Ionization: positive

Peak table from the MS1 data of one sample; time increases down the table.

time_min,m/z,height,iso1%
17.92,112.961,6.3e1,-
17.92,421.785,3.2e1,-
17.92,136.464,2.5e1,-
17.93,114.969,8.1e1,-
17.93,263.871,3.8e1,-
17.94,140.953,2.6e1,-
17.94,147.974,8.9e1,-
17.94,126.964,3.6e1,-
17.95,172.000,7.8e1,-
17.95,455.778,4.6e1,-
17.95,109.025,3.1e1,-
17.95,187.968,2.0e1,-
17.95,125.472,1.9e1,-
17.95,127.456,1.5e1,-
17.96,300.924,2.5e1,-
17.97,143.964,4.3e1,-
17.98,385.826,7.8e1,-
17.98,146.985,3.7e1,-
17.99,185.966,7.2e1,-
17.99,131.982,2.1e1,-
17.99,111.519,1.8e1,-
17.99,191.934,1.7e1,-
17.99,137.993,1.3e1,-
17.99,134.479,2.8e1,-
18.00,159.973,9.4e1,-
18.00,133.978,2.4e1,-
18.01,310.856,7.8e1,-
18.01,125.474,2.7e1,-
18.01,504.755,2.0e1,-
18.01,605.658,1.8e1,-
18.02,644.630,1.9e1,-
18.02,109.019,1.5e1,-
18.02,127.463,1.2e1,-
18.02,646.601,9.1e0,-
18.03,398.741,1.5e1,-
18.03,232.950,9.6e0,-
18.04,165.452,5.4e1,-
18.04,131.988,1.5e1,-
18.04,153.938,1.3e1,-
18.04,165.456,6.1e1,-
